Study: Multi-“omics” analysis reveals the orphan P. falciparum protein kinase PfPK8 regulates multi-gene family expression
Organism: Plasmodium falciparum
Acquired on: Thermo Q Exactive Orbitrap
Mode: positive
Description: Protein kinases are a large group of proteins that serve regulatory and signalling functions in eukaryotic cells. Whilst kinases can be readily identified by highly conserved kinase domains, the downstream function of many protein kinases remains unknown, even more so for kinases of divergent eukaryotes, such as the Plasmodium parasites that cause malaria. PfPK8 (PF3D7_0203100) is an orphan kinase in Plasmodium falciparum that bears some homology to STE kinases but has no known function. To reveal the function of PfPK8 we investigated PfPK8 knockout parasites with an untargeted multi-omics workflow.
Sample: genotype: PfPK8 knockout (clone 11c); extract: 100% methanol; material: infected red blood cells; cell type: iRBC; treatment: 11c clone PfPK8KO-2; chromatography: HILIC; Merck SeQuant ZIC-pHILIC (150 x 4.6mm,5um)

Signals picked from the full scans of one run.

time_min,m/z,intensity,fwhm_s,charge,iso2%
26.18,571.850,2.1e5,16,-,-
26.18,844.775,2.0e5,12,-,-
26.18,329.891,1.8e5,18,-,-
26.18,382.904,1.6e5,17,-,-
26.18,568.874,1.6e5,20,-,-
26.18,560.357,1.4e5,6,-,-
26.18,541.820,1.4e5,15,-,-
26.18,832.812,1.4e5,8,-,-
26.18,488.839,1.4e5,15,-,-
26.18,802.799,1.3e5,8,-,-
26.18,443.904,1.2e5,14,-,-
26.18,477.846,1.2e5,7,-,-
26.18,613.339,1.2e5,9,-,-
26.20,413.861,9.1e5,14,-,-
26.20,506.874,8.1e5,16,1,-
26.20,769.811,6.7e5,13,1,-
26.20,747.829,6.5e5,15,1,-
26.20,789.821,5.4e5,14,-,-
26.20,371.882,4.6e5,16,-,-
26.20,433.882,3.8e5,16,-,-
26.20,696.815,3.7e5,14,-,-
26.20,465.886,2.9e5,18,1,-
26.20,499.827,2.7e5,14,-,-
26.20,1074.741,2.6e5,14,-,-
26.20,1063.749,2.5e5,14,-,-
26.20,168.965,2.3e5,16,-,-
26.20,695.850,2.1e5,15,-,-
26.20,307.896,2.1e5,16,-,-
26.20,409.230,2.1e5,16,-,-
26.20,1032.753,2.0e5,10,-,-
26.20,1242.702,1.6e5,13,-,-
26.20,1012.738,1.5e5,14,-,-
26.20,622.858,1.5e5,16,-,-
26.20,349.900,1.4e5,4,-,-
26.20,896.286,1.3e5,13,-,-
26.20,875.775,1.3e5,17,-,-
26.20,275.940,1.0e5,15,-,-
26.21,968.776,1.2e6,14,-,-
26.21,486.837,1.1e6,16,-,-
26.21,601.847,1.1e6,14,-,-
26.21,758.821,1.1e6,13,-,-
26.21,727.820,8.5e5,13,1,-
26.21,862.812,8.0e5,15,-,-
26.21,1052.758,7.6e5,13,1,-
26.21,906.775,7.5e5,13,1,-
26.21,475.874,7.2e5,15,-,-
26.21,853.794,6.5e5,15,-,-
26.21,926.785,6.3e5,14,-,-
26.21,1136.741,6.0e5,13,-,-
26.21,581.837,5.2e5,14,-,-
26.21,1114.759,3.4e5,12,-,-
26.21,455.865,3.0e5,13,-,-
26.21,633.349,2.9e5,14,-,-
26.21,665.819,2.7e5,11,-,-
26.21,1021.757,2.6e5,15,-,-
26.21,1220.722,2.5e5,16,1,-
26.21,707.811,2.5e5,11,-,-
26.21,1158.721,2.3e5,12,-,-
26.21,804.756,2.2e5,8,-,-
26.21,550.835,2.1e5,10,-,-
26.21,770.313,1.8e5,12,2,-
26.21,634.816,1.8e5,9,-,-
26.21,602.349,1.8e5,8,-,-
26.21,791.793,1.8e5,8,-,-
26.21,938.277,1.4e5,7,-,-
26.21,1041.765,1.3e5,12,-,-
26.21,603.819,1.2e5,14,-,-
26.21,167.079,1.2e5,9,-,-
26.21,1011.266,1.2e5,8,-,-
26.21,958.286,1.0e5,13,-,-
26.23,590.856,1.2e6,14,1,-
26.23,358.893,1.1e6,17,-,-
26.23,208.938,8.1e5,16,-,-
26.23,614.810,6.7e5,15,-,-
26.23,1030.777,6.4e5,13,1,-
26.23,946.794,6.2e5,13,1,-
26.23,831.811,4.9e5,13,-,-
26.23,636.792,4.6e5,15,-,-
26.23,760.793,4.1e5,14,-,-
26.23,623.828,3.8e5,12,-,-
26.23,979.767,3.5e5,13,-,-
26.23,864.784,3.4e5,12,-,-
26.23,833.784,2.8e5,7,-,-
26.23,948.770,2.7e5,12,-,-
26.23,885.295,2.3e5,13,2,-
26.23,664.349,2.2e5,13,2,-
26.23,314.902,1.9e5,16,-,-
26.23,999.775,1.8e5,15,-,-
26.23,728.321,1.7e5,13,-,-
26.23,1105.739,1.7e5,15,-,-
26.23,507.376,1.6e5,17,2,-
26.23,812.303,1.6e5,14,-,-
26.23,561.828,1.5e5,14,-,-
26.23,969.276,1.5e5,13,-,-
26.23,1116.732,1.3e5,9,-,-
26.23,1231.709,1.1e5,14,-,-
26.23,687.800,1.1e5,11,-,-
26.24,621.856,1.2e6,16,-,-
26.24,676.811,1.1e6,14,1,-
26.24,705.838,9.5e5,14,1,-
